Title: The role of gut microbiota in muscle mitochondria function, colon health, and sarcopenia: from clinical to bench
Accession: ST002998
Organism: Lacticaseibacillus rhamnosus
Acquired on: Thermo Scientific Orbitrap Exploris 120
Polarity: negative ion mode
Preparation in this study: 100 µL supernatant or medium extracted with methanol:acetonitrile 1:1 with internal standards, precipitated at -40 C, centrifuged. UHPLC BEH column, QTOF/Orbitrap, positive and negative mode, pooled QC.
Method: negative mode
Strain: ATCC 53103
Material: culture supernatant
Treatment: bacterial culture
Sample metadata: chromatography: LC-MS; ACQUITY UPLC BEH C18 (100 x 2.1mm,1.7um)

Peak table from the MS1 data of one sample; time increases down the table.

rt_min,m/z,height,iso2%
4.56,274.0,2.5e5,-
4.56,459.9,2.2e5,-
4.56,508.9,1.6e5,-
4.56,288.1,1.6e5,-
4.56,522.2,1.3e5,-
4.57,978.8,5.8e5,-
4.57,255.2,5.5e5,-
4.57,978.4,4.6e5,-
4.57,843.4,4.2e5,-
4.57,843.9,3.7e5,-
4.57,422.1,3.2e5,-
4.57,151.0,3.2e5,-
4.57,550.2,2.7e5,-
4.57,829.4,2.6e5,-
4.57,1019.9,2.5e5,-
4.57,691.3,2.1e5,-
4.58,979.1,5.5e5,-
4.58,781.4,4.7e5,-
4.58,556.7,2.6e5,-
4.58,977.4,2.3e5,-
4.58,628.8,2.2e5,-
4.58,281.2,1.8e5,-
4.58,747.8,1.3e5,-
4.58,737.3,1.0e5,-
4.59,667.3,1.0e6,-
4.59,901.4,7.2e5,-
4.59,667.8,6.5e5,-
4.59,446.2,3.3e5,-
4.59,467.0,2.7e5,-
4.59,850.4,2.6e5,-
4.59,976.9,1.9e5,-
4.59,117.0,1.8e5,-
4.59,293.1,1.6e5,-
4.59,589.3,1.4e5,-
4.60,421.1,9.1e5,-
4.60,901.9,6.1e5,-
4.60,834.4,2.6e5,-
4.60,435.7,2.4e5,-
4.60,221.0,1.7e5,-
4.60,775.8,1.5e5,-
4.60,888.4,1.1e5,-
4.60,159.0,1.1e5,-
4.60,585.2,1.1e5,-
4.60,519.1,9.1e4,-
4.62,551.7,3.5e5,-
4.62,466.5,2.5e5,-
4.62,457.7,2.2e5,-
4.62,598.3,2.0e5,-
4.62,819.9,1.4e5,-
4.62,774.9,9.9e4,-
4.62,670.3,9.2e4,-
4.63,838.9,1.1e6,-
4.63,839.4,1.0e6,-
4.63,909.4,7.7e5,-
4.63,909.9,7.6e5,-
4.63,717.3,2.9e5,-
4.63,673.3,1.6e5,-
4.63,188.1,1.1e5,-
4.63,737.7,9.3e4,-
4.63,1035.5,7.3e4,-
4.63,185.1,5.7e4,-
4.64,534.7,4.8e5,-
4.64,655.3,4.6e5,-
4.64,716.8,3.6e5,-
4.64,472.7,1.7e5,-
4.64,205.0,1.7e5,-
4.64,1008.4,1.6e5,-
4.64,748.3,1.3e5,-
4.64,333.1,1.3e5,-
4.64,771.8,1.2e5,-
4.64,876.4,9.4e4,-
4.64,743.3,8.9e4,-
4.65,1016.9,4.0e5,-
4.65,677.6,3.6e5,-
4.65,1017.4,3.4e5,-
4.65,677.9,3.0e5,-
4.65,681.8,2.9e5,-
4.65,74.0,2.9e5,-
4.65,1024.5,2.3e5,-
4.65,749.3,1.7e5,-
4.65,877.9,1.6e5,-
4.65,876.9,1.5e5,-
4.65,264.1,1.5e5,-
4.65,682.3,1.5e5,-
4.65,486.5,1.5e5,-
4.65,664.8,1.1e5,-
4.65,556.2,1.1e5,-
4.65,773.8,9.9e4,-
4.65,610.7,9.4e4,-
4.65,790.8,8.9e4,-
4.65,830.4,8.7e4,-
4.65,754.3,5.3e4,-
4.66,506.2,2.9e5,-
4.66,877.4,2.8e5,-
4.66,948.9,2.7e5,-
4.66,1106.5,2.3e5,-
4.66,814.8,2.0e5,-
4.66,374.1,1.9e5,-
4.66,748.8,1.8e5,-
4.66,949.4,1.6e5,-
